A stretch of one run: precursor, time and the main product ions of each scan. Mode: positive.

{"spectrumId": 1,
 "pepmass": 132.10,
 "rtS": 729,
 "mzs": [56.9340,62.9280,62.9835,71.9290,72.9285,72.9363,73.9374,88.0100,89.9399,90.9008,90.9366,103.9542,113.9560],
 "intensities": [29,88,8,24,42,58,84,27,72,100,27,19,41]}

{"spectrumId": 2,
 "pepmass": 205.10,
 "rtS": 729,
 "mzs": [95.0823,121.1031,130.0765,135.0830,141.0671,149.0189,188.0724],
 "intensities": [82,46,24,49,100,51,58]}

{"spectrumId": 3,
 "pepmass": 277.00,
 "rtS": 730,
 "mzs": [147.0793,159.1138,235.1313,241.1914,259.1320],
 "intensities": [7,5,8,8,100]}

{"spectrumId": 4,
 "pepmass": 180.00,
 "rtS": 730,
 "mzs": [55.0518,71.9268,106.0624,138.9617,152.0740],
 "intensities": [100,57,35,40,83]}

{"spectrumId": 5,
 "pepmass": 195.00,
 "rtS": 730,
 "mzs": [77.0412,79.0556,91.0531,95.0460,95.0527,119.0840,121.0291,121.0627,133.0979,135.0781,139.0779,149.1275,159.1165,163.0721,163.0840,167.0684,177.0824],
 "intensities": [100,18,45,13,49,11,41,15,8,16,12,16,42,56,26,43,36]}

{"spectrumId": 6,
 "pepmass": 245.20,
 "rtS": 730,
 "mzs": [79.0547,142.0765,157.1046,185.1310,209.1291],
 "intensities": [46,41,65,24,100]}

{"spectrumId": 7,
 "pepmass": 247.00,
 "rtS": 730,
 "mzs": [93.0702,107.0832,133.0295,141.0646,145.1047,159.0755,159.1210,171.1022,177.8604,183.1170,201.0907,201.1308,229.1394,229.1541],
 "intensities": [64,61,51,53,27,37,19,58,79,100,63,63,67,89]}

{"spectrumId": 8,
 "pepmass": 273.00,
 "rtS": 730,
 "mzs": [95.0493,123.0784,155.0827,163.0786,165.0683,185.1003,193.1588,211.1667,228.1992,255.2179,271.1763],
 "intensities": [34,29,22,11,23,12,85,38,100,56,43]}

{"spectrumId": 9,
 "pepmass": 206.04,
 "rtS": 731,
 "mzs": [159.9617],
 "intensities": [100]}

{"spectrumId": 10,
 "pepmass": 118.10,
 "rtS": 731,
 "mzs": [55.9344,58.0647,59.0727,59.9293,71.9268,71.9332,72.9360,76.9319,89.9386],
 "intensities": [22,100,35,13,8,10,55,15,11]}

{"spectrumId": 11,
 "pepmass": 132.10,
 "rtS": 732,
 "mzs": [55.9324,56.9361,61.9272,62.9288,71.9306,72.9304,72.9369,72.9516,73.9352,89.9392,90.9007,90.9077,90.9388,103.9545,113.9623],
 "intensities": [4,8,17,89,51,9,45,19,100,29,49,26,62,33,35]}

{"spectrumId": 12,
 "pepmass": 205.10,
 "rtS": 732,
 "mzs": [115.0526,117.0736,129.0651,130.9232,133.0694,145.0625,145.0991,149.0293],
 "intensities": [100,54,28,43,57,15,75,30]}

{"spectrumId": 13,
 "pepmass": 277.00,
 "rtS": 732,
 "mzs": [129.8730,137.0586,213.1597,217.1609,259.1266,259.1433,259.1774],
 "intensities": [24,59,18,13,100,24,10]}

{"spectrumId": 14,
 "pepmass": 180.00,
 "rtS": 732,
 "mzs": [73.0264,82.0783,91.0511,108.0825,124.0741,136.0807,138.9684,151.0939],
 "intensities": [26,56,44,48,69,90,100,76]}

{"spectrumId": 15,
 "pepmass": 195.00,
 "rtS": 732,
 "mzs": [77.0408,79.0535,91.0531,93.0697,95.0582,95.0847,108.0597,111.0478,117.0751,119.0835,121.0296,121.0607,135.0404,139.0450,147.0824,149.0543,163.0759,163.0873,165.0693,167.0699,177.0970],
 "intensities": [31,46,25,47,6,19,27,7,14,28,85,32,15,8,23,8,8,37,8,100,34]}

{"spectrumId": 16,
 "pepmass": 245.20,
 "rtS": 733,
 "mzs": [67.0532,81.0768,142.0782,143.0794,169.1181,181.1764,204.8615,209.1758,227.0624,227.1836],
 "intensities": [11,12,63,32,17,27,19,58,20,100]}

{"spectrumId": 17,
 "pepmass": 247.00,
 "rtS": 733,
 "mzs": [77.0420,124.0859,145.1008,169.0988,171.0990,187.1107,218.8856,219.1248,219.1969,229.1388,229.1783],
 "intensities": [25,31,45,49,37,38,69,42,56,100,28]}

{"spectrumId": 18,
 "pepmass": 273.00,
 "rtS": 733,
 "mzs": [55.0565,86.0575,109.1032,189.0844,192.1812,213.1638,227.0230,237.2041,255.2134,255.2515],
 "intensities": [5,6,7,6,6,13,13,34,44,100]}

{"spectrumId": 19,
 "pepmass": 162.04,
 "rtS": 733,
 "mzs": [70.0662,73.0293,98.9597,99.9675,106.0701,116.0697,116.0891,116.1081,129.0651,146.0970,147.0885],
 "intensities": [5,100,9,14,8,49,8,6,9,18,5]}

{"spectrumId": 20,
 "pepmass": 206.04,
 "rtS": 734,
 "mzs": [160.0929],
 "intensities": [100]}

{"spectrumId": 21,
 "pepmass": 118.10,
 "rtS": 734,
 "mzs": [55.9341,58.0646,59.0728,59.9345,61.9279,71.9282,72.9359,76.9317,89.9398],
 "intensities": [20,100,37,7,5,23,52,16,22]}

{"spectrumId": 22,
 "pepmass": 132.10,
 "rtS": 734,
 "mzs": [51.0229,55.9348,61.9250,62.9299,62.9914,71.9312,72.9344,73.9388,86.0929,89.9402,90.9010,90.9417,91.0518,103.9529],
 "intensities": [9,7,15,100,5,43,80,38,18,27,24,24,12,19]}

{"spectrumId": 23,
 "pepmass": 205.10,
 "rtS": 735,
 "mzs": [55.0199,56.9612,77.0365,91.0529,93.0310,130.9247,163.9658,187.1395],
 "intensities": [27,28,64,35,35,42,47,100]}

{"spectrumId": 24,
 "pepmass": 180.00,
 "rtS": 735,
 "mzs": [120.0809,120.9557,122.1040,124.0726,134.0973,137.0805,144.0968],
 "intensities": [40,27,27,27,28,100,44]}

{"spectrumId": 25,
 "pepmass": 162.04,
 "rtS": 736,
 "mzs": [57.9316,58.9436,70.0637,70.0682,73.0281,99.9693,116.0680,132.0790,144.0648],
 "intensities": [9,14,11,7,100,10,53,7,12]}

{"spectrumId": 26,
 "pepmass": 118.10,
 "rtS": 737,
 "mzs": [55.9347,56.0502,58.0644,59.0732,59.9306,71.9303,72.9376,76.9340,89.9392],
 "intensities": [20,6,100,52,12,29,59,18,15]}

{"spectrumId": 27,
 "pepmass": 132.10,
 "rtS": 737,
 "mzs": [55.9346,56.9334,57.9342,62.9307,71.9260,72.9293,72.9364,73.9387,89.9416,90.9058,90.9374,103.9578],
 "intensities": [4,31,18,100,20,15,85,38,51,28,11,36]}

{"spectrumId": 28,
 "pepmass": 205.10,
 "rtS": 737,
 "mzs": [96.9573,107.0841,121.0660],
 "intensities": [100,35,74]}

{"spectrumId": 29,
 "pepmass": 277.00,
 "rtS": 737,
 "mzs": [81.0674,107.0841,109.0666,119.0900,152.0682,173.0984,189.1236,231.1715,235.1656,259.1287,259.2042],
 "intensities": [9,6,6,7,8,5,11,9,19,100,35]}

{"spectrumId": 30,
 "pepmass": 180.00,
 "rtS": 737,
 "mzs": [56.9665,96.0776,108.0803,120.9519,138.1261],
 "intensities": [5,41,53,7,100]}

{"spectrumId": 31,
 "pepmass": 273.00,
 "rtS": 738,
 "mzs": [67.0538,133.0599,145.0993,171.0818,227.1544,255.1048,255.2145,255.2626],
 "intensities": [12,9,18,25,17,100,21,6]}

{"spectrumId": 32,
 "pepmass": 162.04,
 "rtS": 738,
 "mzs": [57.9353,70.0643,73.0281,98.9641,116.0669,147.1021],
 "intensities": [5,15,100,6,70,15]}

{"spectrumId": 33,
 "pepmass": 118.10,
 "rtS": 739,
 "mzs": [55.9342,58.0651,59.0720,59.9286,71.9291,72.9362,76.9322,89.9381,100.9298],
 "intensities": [12,100,22,6,19,36,7,4,4]}

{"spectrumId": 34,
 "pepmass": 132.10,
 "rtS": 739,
 "mzs": [55.9336,62.9287,71.9310,72.9366,73.9357,90.9070,90.9366,103.9557,113.9560],
 "intensities": [23,100,69,79,20,7,7,32,33]}

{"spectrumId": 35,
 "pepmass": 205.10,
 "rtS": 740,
 "mzs": [130.0709,145.0621,149.0187,149.0319,205.1020],
 "intensities": [53,42,100,14,17]}

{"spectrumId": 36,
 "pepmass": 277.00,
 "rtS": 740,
 "mzs": [55.0578,143.0811,147.0799,219.1415,231.0155,235.1704,259.1306,259.1604],
 "intensities": [9,14,15,13,9,9,100,15]}

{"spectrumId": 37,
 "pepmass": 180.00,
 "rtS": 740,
 "mzs": [55.0513,92.0478,94.0644,96.0773,108.0825,136.0733,138.1280],
 "intensities": [33,14,43,58,100,17,44]}

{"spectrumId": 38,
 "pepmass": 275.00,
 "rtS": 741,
 "mzs": [55.0523,57.0718,81.0717,88.0772,91.0538,95.0847,97.1032,107.0844,125.0943,135.1208,140.9967,145.1025,153.0941,171.1004,187.9100,257.1706,257.1960,257.2540],
 "intensities": [16,5,5,10,5,5,14,7,32,4,8,4,9,87,9,100,17,6]}

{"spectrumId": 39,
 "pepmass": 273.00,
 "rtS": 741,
 "mzs": [65.0366,67.0572,73.0264,93.0677,129.0656,145.0991,150.1074,157.1063,161.1296,167.0840,172.1281,175.1432,181.1616,187.0171,199.1101,228.1907,237.1563,237.2020,255.1505,255.1832,255.2114],
 "intensities": [21,15,15,26,25,85,11,100,22,23,23,23,12,48,13,20,41,14,57,14,71]}

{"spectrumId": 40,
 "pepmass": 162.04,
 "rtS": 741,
 "mzs": [70.0636,73.0276,74.9352,99.9699,116.0725,124.9928,144.0641,146.1005,162.0433],
 "intensities": [19,100,8,7,27,5,5,11,11]}

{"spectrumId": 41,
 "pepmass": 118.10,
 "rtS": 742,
 "mzs": [55.9337,58.0645,59.0725,59.9296,61.9274,71.9279,72.9369,76.9320,89.9388],
 "intensities": [15,100,21,5,8,18,46,6,9]}

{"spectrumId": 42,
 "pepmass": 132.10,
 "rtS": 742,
 "mzs": [62.9280,63.9266,71.9300,72.9319,73.9366,86.0994,90.9038,90.9390,103.9604],
 "intensities": [92,13,34,100,28,22,81,15,41]}

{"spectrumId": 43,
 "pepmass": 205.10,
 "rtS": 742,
 "mzs": [57.0691,77.0374,77.0548,100.9316,105.0397,105.0737,115.0530,130.9259,142.0803,145.1071,147.0777,163.1132,187.0793,187.1169],
 "intensities": [6,7,20,15,31,8,32,17,18,9,9,100,41,10]}

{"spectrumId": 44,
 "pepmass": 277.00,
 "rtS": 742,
 "mzs": [93.0687,95.0871,107.0892,117.0671,151.0786,177.0927,217.1219,235.1680,259.1331,259.1721],
 "intensities": [32,19,30,7,16,9,67,15,100,11]}

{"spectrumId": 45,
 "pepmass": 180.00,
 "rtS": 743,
 "mzs": [93.9662,120.9554,152.1188,157.1033],
 "intensities": [22,100,84,28]}

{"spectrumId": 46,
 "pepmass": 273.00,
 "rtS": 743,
 "mzs": [81.0684,91.0575,95.0847,128.0587,130.9671,131.0915,147.1171,228.1929,228.2075,255.1926],
 "intensities": [51,18,28,43,32,32,34,100,29,45]}

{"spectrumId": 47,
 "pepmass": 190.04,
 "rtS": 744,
 "mzs": [148.8962],
 "intensities": [100]}

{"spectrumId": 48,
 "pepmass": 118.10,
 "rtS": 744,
 "mzs": [55.9333,58.0649,59.0713,59.9292,71.9290,72.9367,76.9342,89.9407,100.9356],
 "intensities": [17,100,44,11,17,63,18,24,5]}

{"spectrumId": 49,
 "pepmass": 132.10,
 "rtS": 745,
 "mzs": [55.9373,62.9295,62.9819,71.9292,72.9322,73.9382,89.9320,90.9017,103.9515,113.9599],
 "intensities": [8,100,8,20,44,22,30,25,11,6]}

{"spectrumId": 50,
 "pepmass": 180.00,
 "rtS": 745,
 "mzs": [180.0951,180.1116,180.1713],
 "intensities": [53,100,40]}

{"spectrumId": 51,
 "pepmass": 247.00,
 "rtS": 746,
 "mzs": [55.0582,67.0573,81.0725,105.0336,105.0655,107.0833,119.0846,124.0856,127.0493,141.0748,145.0992,201.1186,211.1531,229.1004,229.1445,229.1635],
 "intensities": [13,14,16,18,18,18,19,25,40,31,21,100,51,13,100,27]}

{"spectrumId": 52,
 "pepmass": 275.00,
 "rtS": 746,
 "mzs": [55.0566,91.0586,117.0668,119.0838,143.1107,147.1185,154.9862,170.9986,171.1038,172.0097,173.0146,186.9998,205.0061,215.1744,229.1613,257.0435,257.1731,257.2699],
 "intensities": [18,8,4,13,14,15,20,11,59,11,21,22,23,24,24,85,100,13]}

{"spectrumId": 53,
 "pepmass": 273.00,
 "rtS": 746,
 "mzs": [69.0731,81.0692,109.1041,133.1037,140.9868,155.0978,156.9783,170.9938,171.0031,175.1498,185.0112,199.0305,213.1630,227.0237,228.1914,254.8620,255.0505,255.1382,255.2501],
 "intensities": [12,10,8,38,9,14,34,29,19,14,25,5,32,22,47,23,100,17,52]}

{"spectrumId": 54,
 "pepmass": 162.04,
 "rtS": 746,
 "mzs": [58.9433,70.0668,72.0460,73.0271,116.0690,131.0734,133.0666,134.1054,144.0663],
 "intensities": [9,12,14,100,44,7,7,9,14]}

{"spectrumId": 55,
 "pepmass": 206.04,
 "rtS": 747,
 "mzs": [73.0239],
 "intensities": [100]}

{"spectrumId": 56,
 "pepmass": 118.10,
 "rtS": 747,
 "mzs": [55.9333,56.9377,58.0647,59.0736,59.9308,71.9291,72.9358,76.9313,89.9383],
 "intensities": [19,5,100,24,8,24,40,8,19]}

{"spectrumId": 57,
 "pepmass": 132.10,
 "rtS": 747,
 "mzs": [56.9329,58.0599,62.9280,72.9309,72.9370,73.9375,89.9425,90.9030,90.9382,102.9593,103.9574,113.9568],
 "intensities": [23,9,100,8,27,11,41,47,27,13,70,7]}

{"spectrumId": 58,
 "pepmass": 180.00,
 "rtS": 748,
 "mzs": [58.0347,77.0365,170.9902],
 "intensities": [52,100,89]}

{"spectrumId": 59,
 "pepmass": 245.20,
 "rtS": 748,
 "mzs": [129.0699,175.1507,177.0980,185.0946,185.1311,189.1310,216.8958,227.1709],
 "intensities": [39,90,68,23,23,93,100,26]}

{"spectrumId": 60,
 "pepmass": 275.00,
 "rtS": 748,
 "mzs": [81.0670,95.0837,131.0774,133.1020,135.0782,171.0958,199.1430,204.9969,205.1212,257.0526,257.1751],
 "intensities": [8,21,14,14,7,16,9,4,17,10,100]}

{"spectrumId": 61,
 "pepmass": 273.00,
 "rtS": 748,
 "mzs": [55.0534,81.0666,95.0837,98.9718,109.1026,112.9817,119.0791,131.0843,133.1012,136.9912,154.9835,170.9966,171.9986,175.1451,199.0264,227.1433,228.1908,245.1836,255.0495,255.2013,255.2163,255.2520],
 "intensities": [4,29,40,16,23,29,18,25,6,25,20,50,14,29,54,25,66,9,100,26,39,35]}

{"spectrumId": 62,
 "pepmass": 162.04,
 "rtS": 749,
 "mzs": [57.9338,73.0278,76.9496,116.0688,144.0669],
 "intensities": [5,100,4,48,13]}

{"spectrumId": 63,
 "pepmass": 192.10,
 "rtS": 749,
 "mzs": [91.0537],
 "intensities": [100]}

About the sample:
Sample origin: Mus musculus
Mass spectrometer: ABI Sciex 5600 TripleTOF
Study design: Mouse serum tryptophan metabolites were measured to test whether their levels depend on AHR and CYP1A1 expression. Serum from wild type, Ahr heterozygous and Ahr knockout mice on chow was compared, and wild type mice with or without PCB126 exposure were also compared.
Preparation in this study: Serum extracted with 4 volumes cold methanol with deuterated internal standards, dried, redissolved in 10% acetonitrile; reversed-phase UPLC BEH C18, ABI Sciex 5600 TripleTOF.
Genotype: Ahr heterozygous (Ahr+/-)
Treatment: none (chow diet)
Material: serum
Sample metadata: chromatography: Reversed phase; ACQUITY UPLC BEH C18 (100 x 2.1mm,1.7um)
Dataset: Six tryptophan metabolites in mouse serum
